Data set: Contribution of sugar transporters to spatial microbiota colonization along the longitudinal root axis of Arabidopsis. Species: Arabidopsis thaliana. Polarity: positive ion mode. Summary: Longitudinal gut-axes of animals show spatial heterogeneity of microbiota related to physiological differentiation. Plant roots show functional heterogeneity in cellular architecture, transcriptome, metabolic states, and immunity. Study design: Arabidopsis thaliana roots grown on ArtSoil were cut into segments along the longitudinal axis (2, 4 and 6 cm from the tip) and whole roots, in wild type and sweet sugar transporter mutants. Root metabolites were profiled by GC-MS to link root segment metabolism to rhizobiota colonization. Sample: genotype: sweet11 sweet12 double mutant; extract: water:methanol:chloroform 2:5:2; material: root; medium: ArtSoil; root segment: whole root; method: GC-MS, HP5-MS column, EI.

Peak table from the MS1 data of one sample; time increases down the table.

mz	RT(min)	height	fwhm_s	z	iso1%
281.0	17.69	6.4e3	2	1	30
369.1	17.69	5.3e3	2	1	39
296.0	17.69	2.7e3	1	-	-
355.0	17.69	2.1e3	2	-	-
340.9	17.70	1.9e3	2	1	34
297.0	17.70	1.6e3	2	1	29
203.0	17.77	2.8e3	2	-	-
355.2	17.79	2.6e3	2	-	-
204.0	17.80	5.4e3	2	-	-
315.1	17.82	1.3e4	2	1	29
217.1	17.82	1.0e4	3	-	-
218.1	17.83	3.0e3	3	-	-
459.2	17.83	1.8e3	2	-	-
299.1	17.83	1.3e4	2	1	25
129.0	17.83	4.2e3	3	-	-
357.1	17.83	4.1e3	2	1	35
247.1	17.83	3.8e3	2	1	29
160.0	17.83	2.6e3	2	-	-
157.0	17.83	2.2e3	2	-	-
331.0	17.83	1.5e3	2	-	-
387.1	17.84	8.4e3	2	1	41
314.0	17.84	1.7e3	2	-	-
217.1	17.91	1.3e4	2	-	-
160.0	17.91	9.1e3	2	-	-
357.1	17.91	9.0e3	2	1	28
129.0	17.91	8.7e3	2	-	-
133.0	17.91	7.0e3	3	-	-
101.0	17.91	3.4e3	2	-	-
116.0	17.91	3.3e3	2	-	-
189.0	17.91	2.6e3	2	-	-
210.9	17.91	2.2e3	2	-	-
89.0	17.91	2.1e3	3	-	-
230.1	17.91	1.9e3	2	-	-
286.1	17.91	1.6e3	2	-	-
225.0	17.91	1.6e3	2	-	-
219.0	17.91	1.6e3	3	1	26
332.1	17.91	1.6e3	2	-	-
247.1	17.92	1.2e4	2	1	25
315.1	17.92	1.1e4	2	1	31
191.0	17.92	6.0e3	2	1	19
157.0	17.92	5.1e3	2	-	-
204.0	17.92	4.8e3	2	-	-
314.1	17.92	4.5e3	2	-	-
161.0	17.92	4.1e3	2	1	21
471.1	17.92	4.0e3	2	1	44
331.1	17.92	3.7e3	2	-	-
218.1	17.92	3.4e3	3	-	-
283.0	17.92	2.6e3	2	1	24
186.1	17.92	2.4e3	2	-	-
231.0	17.92	2.3e3	2	-	-
205.0	17.92	2.2e3	2	-	-
407.2	17.92	1.7e3	2	1	41
243.0	17.92	1.6e3	2	-	-
143.0	17.92	1.6e3	3	-	-
203.0	17.92	2.7e3	2	-	-
192.9	17.92	1.9e3	3	-	-
285.1	18.01	2.0e3	2	1	28
205.0	18.02	2.2e3	3	-	-
417.1	18.02	2.2e3	2	1	43
245.0	18.02	1.8e3	2	-	-
387.1	18.05	6.1e3	2	1	32
315.1	18.05	2.6e3	3	-	-
357.1	18.05	1.7e3	2	1	35
299.1	18.05	7.0e3	2	1	29
247.1	18.05	2.6e3	2	1	29
129.0	18.11	4.4e3	2	-	-
204.1	18.17	7.1e3	2	-	-
217.1	18.18	9.9e3	2	-	-
292.1	18.18	2.6e3	2	-	-
305.1	18.18	2.5e3	1	1	34
375.1	18.18	1.6e3	2	1	32
219.1	18.18	2.2e3	2	1	25
239.2	18.20	8.0e3	2	1	24
267.9	18.23	2.5e3	2	-	-
325.0	18.24	4.4e3	2	1	37
279.0	18.24	3.4e3	2	-	-
402.0	18.24	3.0e3	2	-	-
145.1	18.24	2.6e3	2	-	-
475.0	18.24	2.5e3	2	-	-
206.0	18.24	2.1e3	3	-	-
431.1	18.24	1.5e4	2	1	35
505.1	18.24	8.8e3	2	1	39
415.0	18.24	8.3e3	2	1	39
267.0	18.24	7.5e3	2	-	-
369.1	18.24	6.8e3	2	1	36
401.0	18.24	6.7e3	2	-	-
327.0	18.24	6.3e3	2	1	32
265.0	18.24	4.3e3	2	1	27
399.0	18.24	3.5e3	1	1	41
319.1	18.24	3.2e3	2	-	-
339.0	18.24	2.5e3	2	-	-
461.0	18.24	2.5e3	2	-	-
489.0	18.24	2.2e3	2	1	36
268.9	18.24	1.9e3	2	1	25
402.9	18.24	1.8e3	2	1	38
458.9	18.24	1.7e3	2	-	-
191.0	18.24	9.0e3	3	1	24
205.1	18.24	6.4e3	2	-	-
219.0	18.24	1.9e3	3	-	-
97.0	18.24	1.8e3	18	-	-
413.0	18.24	1.8e3	1	-	-
189.0	18.24	1.7e3	3	-	-
307.1	18.25	3.0e3	2	1	30
259.1	18.25	2.8e3	2	1	29
305.1	18.25	2.2e3	2	-	-
217.1	18.25	1.1e4	3	-	-
331.1	18.25	5.6e3	2	-	-
204.1	18.25	4.2e3	3	-	-
218.0	18.25	3.0e3	4	-	-
421.2	18.25	2.7e3	2	1	43
262.1	18.25	2.5e3	2	-	-
332.1	18.25	2.4e3	2	-	-
117.0	18.36	5.9e3	2	-	-
132.0	18.37	3.6e3	2	-	-
145.0	18.37	1.8e3	2	-	-
369.3	18.37	4.3e3	2	-	-
218.0	18.38	2.2e3	3	-	-
331.1	18.52	1.9e3	2	-	-
197.0	18.52	1.9e3	2	-	-
318.1	18.56	1.2e4	2	1	32
315.1	18.56	8.0e3	2	1	32
299.1	18.56	7.8e3	2	1	31
387.1	18.56	4.2e3	2	1	31
389.1	18.56	2.1e3	2	-	-
129.0	18.58	3.1e3	4	-	-
355.0	18.63	2.5e3	2	1	33
221.1	18.63	1.2e4	2	-	-
295.1	18.63	6.6e3	2	1	30
369.1	18.63	3.9e3	2	1	40
222.1	18.63	3.4e3	1	-	-
223.0	18.63	2.2e3	2	-	-
282.0	18.63	2.1e3	2	-	-
204.0	18.64	3.5e3	2	-	-
201.0	18.72	2.1e3	1	1	21
105.9	18.73	1.5e3	51	-	-
83.0	18.73	2.4e3	2	-	-
122.0	18.73	1.8e3	2	-	-
136.0	18.74	1.9e3	2	-	-
97.0	18.74	2.5e3	4	-	-
66.9	18.74	1.9e3	18	-	-
430.2	18.77	4.6e3	2	1	39
360.1	18.77	3.8e3	2	-	-
205.1	18.77	3.5e3	2	-	-
520.2	18.77	2.4e3	1	1	48
361.1	18.78	2.0e3	2	-	-
245.0	18.78	1.7e3	2	-	-
361.1	18.95	2.0e3	2	-	-
130.0	19.01	4.5e3	4	-	-
129.0	19.01	4.0e3	4	-	-
259.0	19.01	2.0e3	2	-	-
143.0	19.01	2.0e3	3	-	-
289.1	19.01	1.7e3	2	-	-
243.1	19.01	2.1e3	2	-	-
407.1	19.01	1.8e3	2	1	35
245.1	19.03	2.6e3	2	-	-
191.0	19.04	6.7e3	4	-	-
117.0	19.04	6.7e3	5	-	-
363.2	19.04	6.4e3	1	1	35
273.1	19.04	6.0e3	2	1	28
257.0	19.04	2.1e3	2	1	30
219.0	19.04	2.0e3	2	-	-
183.0	19.04	1.7e3	2	-	-
217.1	19.04	1.3e4	3	-	-
218.1	19.04	3.6e3	2	-	-
319.1	19.04	2.8e3	2	-	-
157.0	19.04	2.8e3	3	-	-
383.3	19.04	2.6e3	1	1	30
231.0	19.04	2.5e3	3	-	-
189.0	19.04	2.1e3	2	-	-
229.0	19.04	1.7e3	2	-	-
155.0	19.04	1.6e3	4	-	-
116.0	19.06	2.3e3	2	-	-
161.0	19.06	1.7e3	2	-	-
172.1	19.10	3.9e3	2	-	-
169.0	19.10	2.0e3	2	-	-
361.2	19.11	6.7e3	2	1	38
271.1	19.11	1.9e3	2	1	29
243.1	19.11	1.7e3	2	-	-
319.1	19.11	1.7e3	2	1	36
192.0	19.12	2.0e3	2	-	-
265.0	19.13	7.1e3	2	1	28
205.0	19.13	6.8e3	2	-	-
339.0	19.13	5.1e3	2	1	33
145.1	19.13	4.2e3	2	-	-
193.0	19.13	3.4e3	2	-	-
369.1	19.13	1.4e4	2	1	40
415.0	19.13	1.4e4	2	-	-
401.0	19.13	1.2e4	2	1	37
505.2	19.13	1.2e4	2	1	37
327.0	19.13	1.0e4	2	1	30
191.0	19.13	7.1e3	3	-	-
416.0	19.13	6.8e3	2	-	-
399.0	19.13	5.5e3	2	-	-
279.1	19.13	5.5e3	2	-	-
417.0	19.13	5.0e3	2	1	23
460.9	19.13	4.7e3	2	1	37
489.1	19.13	4.2e3	2	1	43
403.0	19.13	4.1e3	2	1	33
475.0	19.13	3.9e3	2	1	51
458.9	19.13	3.4e3	2	1	41
400.0	19.13	2.5e3	2	-	-
206.1	19.13	2.5e3	2	-	-
535.0	19.13	2.4e3	2	-	-
248.9	19.13	2.4e3	2	1	27
413.0	19.13	2.3e3	2	1	42
280.0	19.13	2.2e3	2	-	-
87.0	19.13	2.1e3	2	-	-
579.1	19.13	1.9e3	2	1	50
353.0	19.13	1.9e3	2	-	-
250.9	19.13	1.8e3	2	-	-
323.0	19.13	1.6e3	2	-	-
325.0	19.13	8.6e3	2	1	32
577.2	19.13	3.9e3	2	1	60
219.0	19.13	2.4e3	3	-	-
253.0	19.13	2.4e3	26	-	-
384.9	19.13	2.0e3	2	-	-
163.0	19.13	1.7e3	2	-	-
487.1	19.13	1.7e3	2	1	51
533.0	19.13	1.6e3	1	1	50
536.0	19.13	1.6e3	2	-	-
204.1	19.26	6.9e3	3	-	-
175.1	19.26	1.8e3	3	-	-
217.1	19.26	7.6e3	3	-	-
218.0	19.26	2.2e3	4	-	-
361.1	19.27	1.7e3	3	1	39
371.3	19.33	7.4e3	2	1	29
101.0	19.33	2.0e3	3	-	-
239.2	19.33	2.0e3	2	1	15
203.0	19.33	1.7e3	2	-	-
299.0	19.45	1.6e3	2	-	-
361.1	19.46	2.9e3	2	1	35
267.0	19.46	2.2e3	3	-	-
179.0	19.48	2.0e3	2	-	-
296.1	19.51	2.1e3	2	-	-
221.1	19.51	1.1e4	2	1	27
283.0	19.51	2.3e3	2	1	31
68.0	19.51	2.0e3	2	-	-
246.1	19.51	8.4e3	2	-	-
232.1	19.51	7.4e3	2	1	27
295.1	19.51	5.6e3	2	-	-
369.1	19.51	4.2e3	2	1	34
219.1	19.51	3.5e3	2	-	-
355.1	19.51	3.4e3	2	-	-
128.0	19.51	3.0e3	2	-	-
142.0	19.51	2.6e3	2	-	-
273.1	19.51	2.5e3	2	1	31
157.1	19.51	1.9e3	2	-	-
100.0	19.51	1.8e3	2	-	-
340.9	19.51	1.8e3	2	-	-
158.0	19.51	1.6e3	2	-	-
370.0	19.51	1.6e3	2	-	-
218.1	19.51	1.0e4	2	-	-
345.2	19.51	3.9e3	2	-	-
373.2	19.51	3.2e3	2	-	-
247.1	19.51	2.5e3	2	-	-
260.1	19.51	2.4e3	1	1	28
70.0	19.51	2.3e3	2	-	-
258.0	19.51	1.8e3	2	-	-
116.0	19.51	1.7e3	3	-	-
346.1	19.51	1.6e3	2	-	-
445.2	19.51	1.5e3	1	1	33
132.0	19.58	3.4e3	2	-	-
117.0	19.59	5.7e3	2	-	-
397.3	19.59	3.2e3	2	1	35
145.0	19.59	2.8e3	2	-	-
96.9	19.59	1.5e3	24	-	-
361.1	19.60	1.9e3	3	-	-
129.0	19.64	5.4e3	2	-	-
204.1	19.67	5.4e3	3	-	-
221.0	19.76	2.0e3	3	-	-
204.1	19.76	5.2e3	2	-	-
227.0	19.76	2.4e3	1	1	25
129.0	19.77	6.3e3	3	-	-
81.0	19.96	5.8e3	2	-	-
109.0	19.96	5.4e3	2	-	-
167.0	19.96	2.5e3	2	-	-
125.0	19.96	1.6e3	2	-	-
114.0	19.96	1.6e3	2	-	-
215.1	19.96	1.4e4	2	-	-
291.1	19.96	1.3e4	2	-	-
247.1	19.96	1.1e4	2	1	21
233.1	19.96	9.6e3	2	-	-
241.1	19.96	9.4e3	2	-	-
306.1	19.96	9.4e3	2	-	-
232.1	19.96	8.9e3	2	-	-
293.1	19.96	8.0e3	2	-	-
101.0	19.96	7.9e3	2	-	-
177.0	19.96	7.2e3	2	-	-
227.1	19.96	6.9e3	2	-	-
199.1	19.96	6.3e3	2	1	18
142.1	19.96	6.1e3	2	-	-
317.1	19.96	5.7e3	2	-	-
307.1	19.96	5.6e3	2	1	35
175.0	19.96	5.6e3	2	-	-
292.1	19.96	5.4e3	2	-	-
115.0	19.96	5.3e3	2	-	-
255.1	19.96	5.3e3	2	-	-
102.0	19.96	5.3e3	2	-	-
87.0	19.96	5.2e3	2	-	-
113.0	19.96	5.2e3	2	-	-
173.0	19.96	5.1e3	2	-	-
116.0	19.96	5.0e3	2	-	-
141.0	19.96	5.0e3	2	-	-
318.1	19.96	4.5e3	2	-	-
384.9	19.96	4.5e3	2	1	37
263.0	19.96	4.2e3	2	-	-
156.1	19.96	4.1e3	2	-	-
303.1	19.96	4.1e3	2	-	-
85.0	19.96	4.0e3	3	-	-
464.2	19.96	4.0e3	2	1	40
242.1	19.96	3.8e3	2	-	-
153.0	19.96	3.6e3	2	-	-
235.0	19.96	3.5e3	2	-	-
373.1	19.96	3.4e3	2	-	-
139.0	19.96	3.3e3	2	-	-
181.0	19.96	3.2e3	2	-	-
202.0	19.96	3.2e3	2	-	-
151.0	19.96	3.2e3	2	-	-
187.0	19.96	3.1e3	2	-	-
277.1	19.96	2.9e3	2	-	-
185.0	19.96	2.9e3	2	-	-
374.1	19.96	2.8e3	2	-	-
88.0	19.96	2.5e3	2	-	-
335.1	19.96	2.4e3	2	1	30
310.9	19.96	2.4e3	2	1	27
275.1	19.96	2.4e3	2	1	28
228.1	19.96	2.3e3	2	-	-
256.0	19.96	2.2e3	2	-	-
66.9	19.96	2.1e3	3	-	-
179.0	19.96	2.1e3	2	-	-
278.0	19.96	2.0e3	2	-	-
154.0	19.96	1.8e3	2	-	-
195.0	19.96	1.8e3	2	-	-
310.0	19.96	1.7e3	1	-	-
211.0	19.96	1.7e3	2	-	-
399.0	19.96	1.4e4	2	1	43
145.0	19.96	1.4e4	2	-	-
450.2	19.96	1.3e4	2	-	-
339.0	19.96	1.3e4	2	1	37
347.1	19.96	1.2e4	2	1	30
359.1	19.96	9.2e3	2	-	-
435.2	19.96	8.5e3	2	-	-
163.0	19.96	7.6e3	2	1	18
577.2	19.96	7.6e3	2	1	53
183.0	19.96	7.4e3	2	-	-
280.1	19.96	6.6e3	2	-	-
535.0	19.96	6.5e3	2	1	48
249.0	19.96	5.4e3	2	1	24
89.0	19.96	5.2e3	2	-	-
353.1	19.96	5.0e3	2	-	-
289.1	19.96	4.8e3	2	1	33
161.0	19.96	4.5e3	2	-	-
250.9	19.96	4.1e3	2	-	-
491.1	19.96	3.8e3	2	1	35
304.1	19.96	3.5e3	2	-	-
579.2	19.96	3.4e3	2	1	35
99.0	19.96	3.1e3	2	-	-
234.1	19.96	3.1e3	2	-	-
285.0	19.96	3.0e3	2	-	-
533.0	19.96	2.9e3	2	-	-
294.1	19.96	2.8e3	2	-	-
443.1	19.96	2.6e3	2	-	-
377.1	19.96	2.3e3	1	-	-
225.0	19.96	2.2e3	2	1	23
427.1	19.96	2.2e3	2	-	-
549.1	19.96	2.2e3	2	-	-
467.2	19.96	2.1e3	2	1	37
386.9	19.96	2.1e3	2	1	35
299.0	19.96	2.1e3	2	1	28
178.0	19.96	2.0e3	2	-	-
405.0	19.96	1.9e3	2	1	36
324.0	19.96	1.8e3	2	-	-
564.1	19.96	1.8e3	1	-	-
565.2	19.96	1.7e3	2	1	49
397.0	19.96	1.7e3	2	1	41
534.0	19.96	1.7e3	2	-	-
61.0	19.96	1.7e3	3	-	-
419.1	19.96	1.7e3	2	-	-
176.0	19.96	1.6e3	2	-	-
489.1	19.97	1.0e4	2	1	47
461.0	19.97	1.0e4	2	1	43
475.0	19.97	1.0e4	2	1	42
413.1	19.97	7.2e3	2	1	42
459.0	19.97	6.8e3	2	1	42
463.1	19.97	5.5e3	2	-	-
201.0	19.97	4.4e3	2	-	-
473.0	19.97	3.8e3	2	1	49
487.1	19.97	3.1e3	2	-	-
563.1	19.97	2.9e3	2	-	-
383.0	19.97	2.1e3	2	-	-
445.0	19.97	1.7e3	1	-	-
488.1	19.97	1.7e3	1	-	-
537.0	19.97	2.2e3	2	1	41
518.9	19.97	1.7e3	2	1	53
197.0	19.98	6.3e3	2	1	24
97.0	20.01	3.1e3	3	-	-
83.0	20.01	3.5e3	2	-	-
111.1	20.01	3.0e3	2	-	-
70.0	20.01	2.2e3	2	-	-
139.0	20.01	2.0e3	2	-	-
